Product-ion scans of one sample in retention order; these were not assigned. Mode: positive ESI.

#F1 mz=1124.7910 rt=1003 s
# Mass	RelativeIntensity
592.4420	0.07
625.4847	0.06
643.4244	0.46
657.4319	0.31
661.4327	1.00
675.4641	0.69
959.8560	0.07
1066.9309	0.07
1106.8542	0.41

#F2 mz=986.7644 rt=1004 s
# Mass	RelativeIntensity
968.0786	0.31
968.9122	1.00
969.8663	0.30

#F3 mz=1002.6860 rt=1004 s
# Mass	RelativeIntensity
95.0848	0.90
109.1012	0.55
123.1167	0.49
132.1014	0.85
135.1163	0.60
138.9518	0.49
143.0705	1.00
189.1039	0.46
246.7752	0.54
387.2269	0.48
617.8618	0.46
732.3065	0.58
829.3033	0.51
966.6265	0.49

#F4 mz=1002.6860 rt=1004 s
# Mass	RelativeIntensity
278.0519	0.09
724.2720	0.07
856.6277	0.14
889.6284	0.04
916.7444	0.05
926.6581	0.05
933.7568	0.04
944.7897	0.12
966.7538	0.14
967.7616	0.12
970.7678	0.12
983.9984	0.23
984.7974	1.00
985.7848	0.22

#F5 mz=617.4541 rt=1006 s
# Mass	RelativeIntensity
291.1415	0.04
409.2484	0.12
425.2523	0.10
481.3165	0.12
493.3143	0.16
533.4801	0.05
548.7997	0.10
549.4207	1.00
599.4351	0.40

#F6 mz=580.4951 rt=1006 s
# Mass	RelativeIntensity
95.0849	0.05
109.1011	0.05
120.9950	0.21
139.0056	1.00
157.0161	0.62
267.2675	0.08
562.5058	0.11
562.5748	0.08

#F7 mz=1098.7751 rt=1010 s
# Mass	RelativeIntensity
592.3694	0.06
625.2748	0.04
629.4820	0.04
643.3820	0.47
647.3723	0.11
657.5093	0.08
661.4136	1.00
675.4490	0.17
933.8227	0.04
1080.7731	0.44

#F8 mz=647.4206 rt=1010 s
# Mass	RelativeIntensity
479.2338	0.12
535.2964	0.76
591.3594	1.00
647.4225	0.60

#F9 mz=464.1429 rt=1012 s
# Mass	RelativeIntensity
147.0655	0.08
149.0444	0.10
151.0427	0.06
236.2365	0.45
254.2464	0.07
341.0183	0.14
342.0186	0.12
343.0144	1.00
359.0256	0.07
360.0325	0.08
361.0247	0.34
405.3031	0.30
431.0858	0.25
464.1438	0.06

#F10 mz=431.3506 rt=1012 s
# Mass	RelativeIntensity
165.0391	0.15
167.0142	0.08
341.0309	0.16
342.0606	0.15
343.0212	1.00
361.0350	0.09
389.3804	0.05
413.3848	0.27

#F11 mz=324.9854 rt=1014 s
# Mass	RelativeIntensity
161.0694	0.08
201.1557	0.05
211.1556	0.04
251.1409	0.11
269.1727	0.07
283.2615	0.04
288.1870	0.04
289.2878	0.07
297.2373	0.05
306.1360	0.07
307.1873	1.00

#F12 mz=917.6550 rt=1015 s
# Mass	RelativeIntensity
132.1015	0.27
545.2192	0.10
563.2274	0.05
566.2156	0.05
579.2203	0.23
605.2379	0.15
621.2315	0.09
639.2423	1.00
839.5098	0.08
867.5002	0.06
899.5256	0.17

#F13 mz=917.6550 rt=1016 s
# Mass	RelativeIntensity
639.2958	0.75
859.6453	0.10
881.7071	0.05
885.6595	0.06
899.6166	1.00
900.6284	0.14

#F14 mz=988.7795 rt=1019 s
# Mass	RelativeIntensity
970.9542	1.00

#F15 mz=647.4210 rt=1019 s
# Mass	RelativeIntensity
479.2333	0.13
535.2959	0.77
591.3587	1.00
647.4218	0.64

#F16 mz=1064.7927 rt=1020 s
# Mass	RelativeIntensity
572.4326	0.05
609.4779	0.33
623.4490	0.31
627.3932	0.91
641.4424	1.00
645.4695	0.05
659.5096	0.05
933.7970	0.06
1028.7816	0.04
1046.8309	0.74
1047.8129	0.12

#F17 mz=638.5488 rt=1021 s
# Mass	RelativeIntensity
131.9981	1.00
619.7797	0.06
620.5706	0.26

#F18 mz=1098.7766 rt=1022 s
# Mass	RelativeIntensity
550.2988	0.04
597.2562	0.05
615.3627	0.44
625.3411	0.06
629.4748	0.05
633.3824	0.68
643.4797	0.47
647.4329	0.13
661.4141	1.00
1080.8083	0.48

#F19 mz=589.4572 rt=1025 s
# Mass	RelativeIntensity
179.1313	0.09
251.2631	0.08
265.2582	0.09
277.1349	0.25
295.2057	0.05
375.2566	0.22
385.2349	0.18
515.4959	0.05
531.4216	0.12
533.4264	0.06
542.5573	0.14
570.5338	0.26
571.5423	1.00
572.5979	0.09

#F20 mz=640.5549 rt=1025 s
# Mass	RelativeIntensity
132.0555	0.53
133.0220	0.27
134.0735	0.07
584.5104	0.05
604.5893	0.09
621.9399	0.09
622.6246	1.00
623.7739	0.05

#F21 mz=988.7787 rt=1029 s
# Mass	RelativeIntensity
970.9100	1.00

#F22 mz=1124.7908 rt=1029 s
# Mass	RelativeIntensity
105.8552	0.05
173.1279	0.06
201.1217	0.06
215.1381	0.04
343.9959	0.04
397.2477	0.05
464.4051	0.06
533.4283	0.11
551.4304	0.04
585.9676	0.04
618.5194	0.11
625.3746	0.07
643.3815	0.14
1124.8018	1.00

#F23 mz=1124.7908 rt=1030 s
# Mass	RelativeIntensity
625.3701	0.04
643.4139	0.45
661.4261	1.00
675.4723	0.09
1106.8495	0.23

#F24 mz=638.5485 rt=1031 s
# Mass	RelativeIntensity
132.0748	1.00
620.5484	0.16

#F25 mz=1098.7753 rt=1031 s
# Mass	RelativeIntensity
592.4348	0.04
625.4995	0.05
643.4190	0.44
661.3926	1.00
1080.8347	0.25

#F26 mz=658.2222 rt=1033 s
# Mass	RelativeIntensity
163.0602	0.07
237.0786	1.00
238.0793	0.29
239.0753	0.40
311.0971	0.04
313.0944	0.04

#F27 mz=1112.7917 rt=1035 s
# Mass	RelativeIntensity
592.5127	0.05
625.4520	0.06
643.4369	0.45
657.4425	0.15
661.4382	1.00
675.4607	0.32
947.8024	0.04
1094.8517	0.33

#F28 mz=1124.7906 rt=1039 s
# Mass	RelativeIntensity
625.4372	0.04
629.4055	0.23
643.4205	0.43
647.5269	0.51
661.4803	1.00
959.8845	0.04
1106.8777	0.37

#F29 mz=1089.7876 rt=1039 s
# Mass	RelativeIntensity
95.9638	0.15
101.1209	0.16
190.1064	1.00
208.1188	0.40
393.6751	0.17
487.4907	0.17
497.7325	0.18
553.3705	0.18
685.7608	0.17
715.0381	0.17
767.4280	0.16
786.6623	0.21
973.9053	0.19
1071.7760	0.33

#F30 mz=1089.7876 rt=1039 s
# Mass	RelativeIntensity
1035.8444	0.04
1053.8834	0.38
1071.9249	1.00

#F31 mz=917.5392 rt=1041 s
# Mass	RelativeIntensity
551.3004	0.07
639.3173	1.00
889.6495	0.18
899.6030	0.95

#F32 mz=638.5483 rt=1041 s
# Mass	RelativeIntensity
132.0724	0.70
535.3480	0.04
552.4363	0.05
570.4910	0.04
579.2914	0.18
580.5122	0.04
582.5082	0.05
595.2802	0.04
602.6373	0.08
605.5339	0.08
606.5728	0.59
619.7755	0.09
620.6271	1.00
621.4860	0.29

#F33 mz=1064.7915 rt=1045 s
# Mass	RelativeIntensity
173.1282	0.34
201.1231	0.38
296.1962	0.54
314.2067	0.39
397.2432	0.34
410.3973	0.37
438.3946	0.29
496.3106	0.39
507.4147	0.90
591.3836	0.54
592.5048	0.73
609.3950	1.00
620.4975	0.41
627.4041	0.28

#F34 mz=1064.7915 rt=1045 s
# Mass	RelativeIntensity
558.4009	0.05
609.4071	0.40
627.4038	1.00
933.7490	0.06
1046.8102	0.32

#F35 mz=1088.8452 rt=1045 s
# Mass	RelativeIntensity
1052.8990	0.60
1070.8975	1.00

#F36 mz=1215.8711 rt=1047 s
# Mass	RelativeIntensity
625.6496	0.08
677.3838	0.07
937.4346	0.10
945.8110	0.07
997.8243	0.10
998.9521	0.33
1069.3063	0.07
1146.6584	0.09
1147.6371	0.08
1172.0100	0.10
1179.7245	0.10
1183.7886	0.08
1197.9147	1.00
1198.8798	0.10

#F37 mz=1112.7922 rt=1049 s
# Mass	RelativeIntensity
629.3501	0.07
643.3809	0.28
647.4003	0.10
661.4005	1.00
675.5137	0.07
1094.8994	0.25

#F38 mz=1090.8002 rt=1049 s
# Mass	RelativeIntensity
190.1068	1.00
191.1107	0.31
208.1148	0.22
230.9157	0.19
300.7040	0.16
352.9155	0.18
591.4504	0.17
618.5167	0.41
678.3087	0.19
680.1598	0.17
744.6625	0.18
836.9115	0.19
844.1729	0.18
878.4689	0.17

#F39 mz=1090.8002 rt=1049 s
# Mass	RelativeIntensity
609.4647	0.44
627.4705	1.00
959.8494	0.06
1054.8889	0.23
1072.9091	0.64

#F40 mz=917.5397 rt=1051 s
# Mass	RelativeIntensity
551.2800	0.04
639.2808	0.68
889.6135	0.12
899.5719	1.00

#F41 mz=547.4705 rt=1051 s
# Mass	RelativeIntensity
121.1450	0.06
135.0539	0.10
149.1160	0.06
219.1507	0.16
237.1644	0.65
293.1724	0.24
473.5188	0.16
479.4036	0.20
491.3376	0.09
511.4811	0.05
528.6223	0.12
529.4955	1.00
530.4562	0.26
547.4757	0.92

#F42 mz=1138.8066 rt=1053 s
# Mass	RelativeIntensity
643.4464	0.28
661.4049	1.00
1080.7271	0.05
1120.8557	0.28

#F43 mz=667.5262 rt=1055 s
# Mass	RelativeIntensity
211.0012	0.13
269.2480	0.53
285.1795	0.21
303.1916	0.18
379.3450	0.20
410.3680	0.37
411.3600	0.17
439.2512	0.15
457.2583	0.13
495.4581	0.37
513.4868	0.83
593.4776	0.53
648.7740	0.29
649.6049	1.00

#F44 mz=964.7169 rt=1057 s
# Mass	RelativeIntensity
381.1490	0.05
548.5660	0.08
549.4770	0.08
565.5135	0.52
566.5394	0.84
567.5348	1.00
686.2935	0.05
756.6037	0.12
757.5963	0.11
928.8083	0.05
932.5362	0.05
945.9178	0.06
946.7585	0.38
947.6586	0.17

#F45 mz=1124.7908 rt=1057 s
# Mass	RelativeIntensity
592.4475	0.05
625.3795	0.05
643.4193	0.44
661.4247	1.00
1106.8170	0.25

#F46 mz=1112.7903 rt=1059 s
# Mass	RelativeIntensity
625.4605	0.05
643.4453	0.52
657.4699	0.06
661.4496	1.00
675.5150	0.10
1094.8754	0.24

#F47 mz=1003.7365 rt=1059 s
# Mass	RelativeIntensity
725.4435	0.06
927.6888	0.06
935.8090	0.05
945.7479	0.13
949.7722	0.05
959.9249	0.07
966.9365	0.05
967.8400	0.13
968.8497	0.09
970.8567	0.07
971.8371	0.10
984.9397	0.23
985.8154	1.00
986.8825	0.26

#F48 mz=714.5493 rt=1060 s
# Mass	RelativeIntensity
95.0848	0.05
104.1066	0.17
184.0729	1.00
312.3244	0.05
313.3277	0.05
573.4849	0.04
678.6117	0.11
696.6430	0.12

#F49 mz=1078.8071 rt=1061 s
# Mass	RelativeIntensity
609.3896	0.19
627.3821	1.00
641.4308	0.05
1060.7903	0.43
1061.7393	0.06

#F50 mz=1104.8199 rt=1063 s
# Mass	RelativeIntensity
591.4691	0.04
609.3646	0.29
627.3950	1.00
641.5088	0.05
1046.9417	0.52
1068.8365	0.12
1073.0402	0.04
1086.8563	0.65
1087.7848	0.06

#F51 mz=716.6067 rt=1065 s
# Mass	RelativeIntensity
104.1068	0.05
184.0729	1.00
536.4657	0.11
547.4714	0.10
554.4761	0.19
608.5442	0.06
626.5558	0.14
644.5627	0.04
680.6193	0.05

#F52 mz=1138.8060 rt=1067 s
# Mass	RelativeIntensity
592.4496	0.04
625.4197	0.05
643.3933	0.43
657.5282	0.17
661.3717	1.00
675.3956	0.39
973.8653	0.06
1080.7904	0.05
1120.8193	0.29

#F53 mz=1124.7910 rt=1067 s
# Mass	RelativeIntensity
592.4176	0.05
625.4517	0.07
629.4257	0.15
643.4197	0.52
647.4093	0.32
661.4158	1.00
959.8419	0.05
1089.0269	0.05
1106.8662	0.49

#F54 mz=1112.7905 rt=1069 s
# Mass	RelativeIntensity
592.4690	0.05
625.4224	0.06
629.4312	0.08
643.4262	0.42
647.4374	0.13
657.5710	0.05
661.4437	1.00
675.5192	0.16
947.7782	0.05
1094.8667	0.23

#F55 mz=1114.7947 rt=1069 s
# Mass	RelativeIntensity
592.5363	0.10
643.4367	0.22
644.5062	0.53
645.4685	0.38
648.4933	0.19
649.4532	0.10
661.4894	0.49
662.4644	1.00
663.4822	0.82
675.5244	0.09
676.4590	0.12
677.5182	0.12
1046.8147	0.14
1096.8545	0.88

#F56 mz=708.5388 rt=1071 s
# Mass	RelativeIntensity
184.0730	0.82
185.0766	0.20
186.0773	0.08
252.2317	0.35
259.2415	0.13
276.2679	1.00
294.2782	0.11
318.2783	0.06
348.2890	0.15
482.4708	0.18
498.4658	0.15
510.4657	0.37
512.4822	0.06
528.4761	0.13

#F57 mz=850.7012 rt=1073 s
# Mass	RelativeIntensity
572.4762	0.04
688.6870	0.04
792.7484	0.07
814.8195	0.10
815.7468	0.06
818.6951	0.07
832.6939	1.00
833.6481	0.11

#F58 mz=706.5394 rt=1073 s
# Mass	RelativeIntensity
184.0155	0.57
429.3553	0.05
687.6556	0.06
688.8478	0.30
689.5557	1.00

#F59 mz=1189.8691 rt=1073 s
# Mass	RelativeIntensity
761.6255	0.15
911.6382	0.17
927.7654	0.10
1078.1193	0.16
1113.5010	0.10
1120.5565	0.15
1129.9246	0.11
1132.0137	0.11
1146.0326	0.16
1154.2108	0.16
1158.0159	0.12
1171.8068	1.00
1172.7935	0.12
1173.5885	0.11

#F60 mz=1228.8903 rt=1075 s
# Mass	RelativeIntensity
479.2634	0.17
653.6197	0.18
729.8378	0.39
919.6235	0.16
927.8269	0.13
1013.4006	0.16
1029.8499	0.13
1084.8518	0.19
1112.6725	0.24
1159.8582	0.14
1168.0437	0.13
1171.8512	0.28
1193.8400	0.15
1212.0321	1.00

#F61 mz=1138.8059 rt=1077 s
# Mass	RelativeIntensity
592.5298	0.06
625.4753	0.05
643.4440	0.44
657.3984	0.04
661.4185	1.00
675.5635	0.05
973.8313	0.04
1080.8384	0.05
1120.8844	0.29

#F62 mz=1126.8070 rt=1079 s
# Mass	RelativeIntensity
643.4586	0.19
661.3893	1.00
675.4706	0.04
1108.9347	0.26

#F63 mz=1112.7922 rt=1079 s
# Mass	RelativeIntensity
592.3314	0.06
625.3782	0.06
629.3885	0.11
643.4227	0.46
647.4421	0.24
661.3982	1.00
662.0862	0.04
675.5732	0.05
1094.8207	0.34

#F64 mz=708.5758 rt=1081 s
# Mass	RelativeIntensity
184.0532	0.16
454.4459	0.35
472.4422	1.00
689.6512	0.07
690.7066	0.20

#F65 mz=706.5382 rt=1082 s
# Mass	RelativeIntensity
184.0293	1.00
687.5702	0.04
688.5998	0.15
689.5308	0.51

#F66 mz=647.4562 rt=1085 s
# Mass	RelativeIntensity
339.2705	0.17
381.3572	0.04
395.2935	0.07
401.2149	0.04
535.3588	0.14
563.4158	0.06
591.4110	1.00
619.4503	0.18
629.5969	0.08

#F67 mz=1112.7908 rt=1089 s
# Mass	RelativeIntensity
201.1241	0.07
275.1485	0.06
380.0223	0.06
461.2817	0.06
521.4256	0.16
598.3229	0.07
606.5165	0.18
617.4280	0.06
634.5143	0.09
643.3793	0.15
656.0695	0.07
1065.7932	0.06
1079.9542	0.06
1112.7855	1.00

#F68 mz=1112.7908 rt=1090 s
# Mass	RelativeIntensity
592.4448	0.04
625.4161	0.05
643.4076	0.46
661.3980	1.00
1094.8278	0.22

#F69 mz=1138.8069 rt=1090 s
# Mass	RelativeIntensity
120.0808	0.07
314.2073	0.12
319.1975	0.07
450.4320	0.10
547.4438	0.19
614.5255	0.09
625.3698	0.11
632.5318	0.26
643.3768	0.20
660.5345	0.07
661.3796	0.09
712.5475	0.06
1007.4497	0.06
1138.7949	1.00

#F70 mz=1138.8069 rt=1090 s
# Mass	RelativeIntensity
592.3885	0.05
625.4753	0.05
643.4295	0.45
657.4437	0.04
661.4027	1.00
675.4183	0.10
1120.8218	0.22

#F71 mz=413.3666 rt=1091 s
# Mass	RelativeIntensity
121.0371	0.43
122.0639	0.30
123.0384	0.08
147.0834	0.11
277.2010	0.09
287.1549	0.09
290.2234	0.09
291.1977	0.14
301.2484	0.08
315.2495	0.11
329.2041	0.09
343.3085	0.12
357.1807	0.15
395.3157	1.00

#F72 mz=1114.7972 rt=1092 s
# Mass	RelativeIntensity
626.5485	0.06
643.4050	0.23
644.4077	0.47
645.4460	0.41
661.4285	0.55
662.3946	1.00
663.3984	0.75
949.8430	0.05
1001.8711	0.05
1078.8295	0.04
1096.7762	0.51

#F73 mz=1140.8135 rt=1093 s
# Mass	RelativeIntensity
593.4313	0.04
626.4193	0.06
627.5070	0.05
643.4380	0.22
644.4490	0.45
645.4542	0.29
661.4585	0.49
662.4736	1.00
663.4736	0.65
676.4514	0.07
677.4561	0.04
975.9828	0.05
1122.8845	0.43

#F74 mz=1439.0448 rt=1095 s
# Mass	RelativeIntensity
1263.0696	1.00
1264.0754	0.88

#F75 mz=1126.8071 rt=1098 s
# Mass	RelativeIntensity
592.4717	0.05
625.4722	0.07
643.4506	0.45
657.4329	0.09
661.4310	1.00
675.5336	0.20
961.8524	0.04
1108.8632	0.29

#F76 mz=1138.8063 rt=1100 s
# Mass	RelativeIntensity
625.4114	0.05
643.4267	0.50
661.3952	1.00
675.5108	0.05
1120.8933	0.23

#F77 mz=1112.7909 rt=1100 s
# Mass	RelativeIntensity
592.4818	0.04
625.5009	0.05
643.4291	0.50
661.4066	1.00
1094.8607	0.22

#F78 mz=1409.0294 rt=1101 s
# Mass	RelativeIntensity
1233.0837	1.00
1234.0559	0.81

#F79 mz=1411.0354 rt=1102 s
# Mass	RelativeIntensity
1233.4119	0.18
1234.1582	1.00
1235.1160	0.57
1236.1296	0.12

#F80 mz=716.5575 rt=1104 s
# Mass	RelativeIntensity
184.0258	0.91
554.5460	0.51
561.5354	1.00
575.5895	0.07
680.6810	0.09
697.8354	0.40
698.6608	1.00
699.5612	0.05

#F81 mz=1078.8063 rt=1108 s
# Mass	RelativeIntensity
173.1281	0.25
201.1225	0.43
296.1961	0.45
314.2061	0.32
397.2448	0.25
424.4144	0.44
452.4085	0.35
496.3137	0.29
521.4303	0.86
539.4376	0.25
591.3853	0.42
606.5181	0.68
609.3949	1.00
634.5134	0.43

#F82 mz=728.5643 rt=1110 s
# Mass	RelativeIntensity
184.0728	1.00
302.2827	0.05
303.2872	0.05
551.5007	0.09
569.5109	0.14
587.5215	0.15

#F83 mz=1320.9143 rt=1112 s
# Mass	RelativeIntensity
395.3695	0.22
789.6694	0.20
943.6500	0.20
985.5980	0.20
1008.6027	0.24
1071.8751	0.33
1126.9332	0.24
1193.6495	0.24
1260.9414	0.24
1262.3230	0.23
1285.0360	0.22
1289.0645	0.37
1302.9742	1.00
1303.9926	0.39

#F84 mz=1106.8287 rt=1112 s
# Mass	RelativeIntensity
558.6046	0.04
559.4771	0.06
560.4905	0.04
592.4052	0.04
609.4564	0.25
610.4590	0.41
611.4927	0.29
627.4425	0.57
628.4510	1.00
629.4199	0.74
957.7726	0.06
975.8868	0.09
1088.8652	0.52
1106.8374	0.72

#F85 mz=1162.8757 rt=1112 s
# Mass	RelativeIntensity
296.1975	0.19
397.2443	0.19
409.2862	0.10
450.4289	0.14
478.3000	0.11
478.4246	0.16
496.3088	0.20
547.4433	0.29
591.3838	0.41
609.3955	1.00
627.4085	0.30
632.5357	0.18
660.5253	0.23
678.5367	0.13

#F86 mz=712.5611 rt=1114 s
# Mass	RelativeIntensity
259.2194	0.08
260.2189	0.08
276.2192	0.11
277.2156	0.12
369.3143	0.06
530.5877	0.28
531.5400	1.00
532.5027	0.84
533.5300	0.18
534.5392	0.11
548.5640	0.09
549.5077	0.32
550.4999	0.24
694.6114	0.14

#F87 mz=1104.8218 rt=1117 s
# Mass	RelativeIntensity
558.3383	0.04
591.4827	0.05
609.4062	0.45
627.3877	1.00
973.7809	0.06
1086.8900	0.23

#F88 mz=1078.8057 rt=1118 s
# Mass	RelativeIntensity
558.3848	0.05
591.4045	0.04
609.3748	0.38
627.3818	1.00
947.7493	0.04
1060.8439	0.29

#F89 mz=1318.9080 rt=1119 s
# Mass	RelativeIntensity
630.2920	0.25
673.6891	0.24
731.3699	0.26
945.8777	0.36
960.7225	0.36
972.0721	0.35
974.0518	0.70
983.8333	0.29
1157.9532	0.36
1225.1433	0.23
1238.7393	0.31
1300.4745	0.58
1301.2739	1.00
1302.0388	0.26

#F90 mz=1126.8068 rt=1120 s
# Mass	RelativeIntensity
625.3792	0.05
643.3965	0.49
661.4261	1.00
1108.8837	0.20

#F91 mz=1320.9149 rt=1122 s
# Mass	RelativeIntensity
817.7452	0.09
863.0118	0.10
870.5535	0.14
924.4477	0.09
1026.8685	0.09
1042.5122	0.13
1043.4352	0.10
1075.9978	0.13
1157.1302	0.09
1159.7643	0.10
1184.0292	0.10
1289.7126	0.17
1302.8926	1.00
1303.9478	0.10

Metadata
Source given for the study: soil microbial community
MS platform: LTQ Orbitrap Velos Pro
Study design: Arid grassland soil was dried at 45 C for 7 days to simulate summer drought, then wet to 19% water content. The soil lipidome was profiled over the first 180 min after wet-up, compared with the dry soil at 0 min.
Time: 30 min after wet-up
Treatment: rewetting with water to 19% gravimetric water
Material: arid grassland soil
Method: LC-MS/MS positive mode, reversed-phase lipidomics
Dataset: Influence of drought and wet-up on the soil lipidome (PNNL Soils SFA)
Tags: soil lipidomics, drought, wet-up
Repository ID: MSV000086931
